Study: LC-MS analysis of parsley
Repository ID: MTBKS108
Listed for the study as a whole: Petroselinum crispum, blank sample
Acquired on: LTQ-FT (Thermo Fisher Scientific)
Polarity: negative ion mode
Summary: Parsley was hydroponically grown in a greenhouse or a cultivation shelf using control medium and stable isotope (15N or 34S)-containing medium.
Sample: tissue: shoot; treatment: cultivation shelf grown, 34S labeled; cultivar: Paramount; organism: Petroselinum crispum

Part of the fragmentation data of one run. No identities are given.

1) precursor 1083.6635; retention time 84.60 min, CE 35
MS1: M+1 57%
- (747.4449,39)
- (754.2825,100)
- (904.9292,45)
- (939.3813,77)
- (1067.7872,35)

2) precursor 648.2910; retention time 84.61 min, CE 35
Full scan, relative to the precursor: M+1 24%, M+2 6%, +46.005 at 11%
- (279.8268,5)
- (291.2851,2)
- (317.1996,2)
- (504.4882,22)
- (515.0908,3)
- (547.5399,4)
- (563.4668,12)
- (564.2459,100)
- (588.1296,4)
- (601.7491,2)
- (612.1990,4)
- (630.4225,4)

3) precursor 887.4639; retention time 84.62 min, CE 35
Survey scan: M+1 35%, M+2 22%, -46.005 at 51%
- (370.4536,13)
- (433.1591,11)
- (552.2491,11)
- (556.3658,28)
- (624.3935,13)
- (725.6057,14)
- (758.3354,23)
- (800.5912,13)
- (810.3930,47)
- (814.2780,34)
- (826.7311,7)
- (841.1928,10)
- (843.5074,36)
- (869.4702,100)

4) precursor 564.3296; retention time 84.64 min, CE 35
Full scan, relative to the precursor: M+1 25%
- (504.3664,100)

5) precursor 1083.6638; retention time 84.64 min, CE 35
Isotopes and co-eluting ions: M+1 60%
- (672.5243,63)
- (838.6187,77)
- (864.7148,71)
- (955.5974,95)
- (1026.4863,100)
- (1028.5095,98)

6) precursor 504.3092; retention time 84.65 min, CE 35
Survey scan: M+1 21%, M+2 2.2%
- (224.0603,3)
- (279.2822,100)
- (280.3006,34)

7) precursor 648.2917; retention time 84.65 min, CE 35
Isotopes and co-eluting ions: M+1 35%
- (379.2863,2)
- (495.9886,2)
- (504.2592,21)
- (564.3475,100)
- (588.1573,14)
- (593.1822,2)
- (601.5622,3)
- (602.4391,4)
- (616.5581,3)
- (630.0128,3)

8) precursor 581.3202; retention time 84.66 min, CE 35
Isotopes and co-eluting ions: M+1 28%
- (253.2330,6)
- (415.2802,7)
- (446.4458,4)
- (477.1870,7)
- (485.7768,4)
- (504.4924,100)
- (519.5601,9)
- (523.7650,6)
- (529.3380,6)
- (535.6440,8)
- (537.1304,12)
- (543.5289,7)
- (545.1068,7)
- (563.5228,17)

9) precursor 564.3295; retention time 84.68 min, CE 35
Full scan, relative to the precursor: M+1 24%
- (504.3920,29)
- (505.4090,100)

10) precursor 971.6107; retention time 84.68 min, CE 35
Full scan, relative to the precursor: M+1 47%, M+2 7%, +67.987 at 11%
- (452.4258,100)
- (641.3957,3)
- (839.5020,3)
- (855.8326,4)
- (927.7961,2)

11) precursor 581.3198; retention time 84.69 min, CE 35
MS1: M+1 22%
- (351.1321,5)
- (419.4446,3)
- (433.2631,5)
- (479.3890,3)
- (493.3812,3)
- (504.3997,100)
- (512.2975,5)
- (519.4108,3)
- (525.6456,3)
- (536.7534,5)
- (537.5237,4)
- (563.5038,2)
- (564.6727,2)

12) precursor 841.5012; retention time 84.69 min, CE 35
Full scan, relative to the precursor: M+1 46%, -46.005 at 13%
- (268.9909,20)
- (379.2228,54)
- (397.0813,44)
- (591.2198,100)
- (609.3718,78)
- (629.2491,27)
- (647.1020,22)
- (648.1432,16)
- (732.9019,16)
- (779.5035,40)
- (795.2218,16)
- (805.2562,48)
- (809.6100,21)
- (823.7546,21)

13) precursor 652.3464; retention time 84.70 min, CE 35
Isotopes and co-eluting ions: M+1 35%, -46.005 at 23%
- (369.2995,20)
- (432.2770,39)
- (433.4406,24)
- (462.6815,14)
- (479.4982,14)
- (493.6553,14)
- (504.4276,31)
- (506.3304,56)
- (529.4282,21)
- (592.4195,14)
- (593.6229,19)
- (606.3561,18)
- (634.1530,100)
- (635.5897,14)

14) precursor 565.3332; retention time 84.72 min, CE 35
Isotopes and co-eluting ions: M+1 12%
- (504.4045,63)
- (505.3681,100)

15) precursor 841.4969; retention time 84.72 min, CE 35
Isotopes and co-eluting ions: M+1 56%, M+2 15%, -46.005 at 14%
- (378.9888,100)
- (397.1560,53)
- (415.2339,15)
- (512.9947,20)
- (591.3404,89)
- (609.3514,40)
- (628.9118,25)
- (647.2517,20)
- (735.3361,18)
- (753.5816,22)
- (779.3632,22)
- (795.5338,20)
- (803.7751,15)
- (805.6636,18)

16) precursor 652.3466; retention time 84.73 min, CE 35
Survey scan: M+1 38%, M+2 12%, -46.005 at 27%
- (193.1147,31)
- (273.0058,45)
- (341.1603,100)
- (375.2407,47)
- (431.3615,26)
- (447.1780,74)
- (450.3405,32)
- (503.8702,28)
- (546.6373,38)
- (593.3920,37)
- (605.5963,32)
- (606.5031,65)
- (608.1489,85)
- (624.1613,53)

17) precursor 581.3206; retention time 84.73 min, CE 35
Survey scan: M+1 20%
- (281.0675,2)
- (439.4583,3)
- (493.5216,3)
- (501.7261,3)
- (504.4193,100)
- (510.3943,6)
- (519.7986,2)
- (535.1021,7)
- (537.6194,4)
- (563.3849,9)

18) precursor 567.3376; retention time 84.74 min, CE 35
- (505.3986,18)
- (506.4023,29)
- (507.4288,100)
- (521.0728,2)
- (549.4174,4)

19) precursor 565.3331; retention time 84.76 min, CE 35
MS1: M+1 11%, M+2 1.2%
- (504.3698,57)
- (505.3788,100)

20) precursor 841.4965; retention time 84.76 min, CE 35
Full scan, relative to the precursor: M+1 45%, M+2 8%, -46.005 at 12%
- (268.8278,28)
- (379.2405,60)
- (397.2402,98)
- (415.4276,22)
- (591.3871,100)
- (605.3018,18)
- (609.5157,75)
- (629.1795,40)
- (647.2171,90)
- (780.9954,27)
- (787.8999,18)
- (795.1778,33)
- (804.4409,20)
- (823.5875,32)

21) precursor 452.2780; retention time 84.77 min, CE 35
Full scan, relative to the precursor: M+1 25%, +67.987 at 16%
- (255.2417,100)

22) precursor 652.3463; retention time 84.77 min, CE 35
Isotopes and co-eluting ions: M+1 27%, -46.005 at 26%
- (283.0778,14)
- (306.3373,37)
- (325.2485,18)
- (349.1661,17)
- (387.3894,14)
- (479.2255,18)
- (492.4771,18)
- (505.1987,38)
- (539.3469,16)
- (560.0070,35)
- (587.8165,36)
- (607.6436,100)
- (608.4456,24)
- (609.6256,15)

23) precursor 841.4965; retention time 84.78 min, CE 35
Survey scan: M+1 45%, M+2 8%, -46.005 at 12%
- (277.1974,21)
- (379.1562,32)
- (415.2606,23)
- (555.6481,23)
- (563.4798,41)
- (591.3458,100)
- (592.4663,88)
- (609.1915,62)
- (629.3889,32)
- (685.2155,21)
- (711.8214,20)
- (753.6236,23)
- (822.6998,33)
- (823.7707,28)

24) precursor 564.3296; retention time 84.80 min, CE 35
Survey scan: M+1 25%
- (504.4611,12)
- (505.4429,30)
- (506.4035,100)

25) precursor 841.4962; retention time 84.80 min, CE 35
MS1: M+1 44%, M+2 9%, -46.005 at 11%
- (279.1612,19)
- (391.0557,14)
- (398.1974,17)
- (415.1412,25)
- (416.3013,14)
- (563.2610,22)
- (591.3430,29)
- (592.3299,16)
- (610.2342,16)
- (688.3748,12)
- (783.4415,13)
- (799.2844,31)
- (806.7018,100)
- (823.4927,13)

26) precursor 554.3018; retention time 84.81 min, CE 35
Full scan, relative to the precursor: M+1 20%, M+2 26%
- (301.2334,4)
- (317.9375,2)
- (358.4356,6)
- (382.3706,8)
- (458.4717,5)
- (499.5347,2)
- (504.4359,100)
- (508.4491,8)
- (509.8206,5)
- (512.6080,12)
- (537.6456,14)

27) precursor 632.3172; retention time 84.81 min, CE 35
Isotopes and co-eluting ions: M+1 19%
- (201.2242,67)
- (350.8262,25)
- (353.3019,29)
- (447.4185,100)
- (448.3920,77)
- (465.6859,29)
- (470.6511,35)
- (504.8810,25)
- (564.0977,46)
- (573.6452,28)
- (585.9621,29)
- (587.3469,34)
- (613.4910,43)
- (614.4847,93)

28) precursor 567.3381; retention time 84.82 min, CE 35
- (462.1399,2)
- (504.3983,4)
- (505.5280,29)
- (506.4277,30)
- (507.4713,100)
- (549.5281,2)

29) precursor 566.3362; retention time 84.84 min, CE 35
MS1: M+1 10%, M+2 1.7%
- (504.4068,9)
- (505.6416,37)
- (506.4180,100)

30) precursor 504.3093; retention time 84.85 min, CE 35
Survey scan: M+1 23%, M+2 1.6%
- (224.0387,3)
- (279.2722,100)
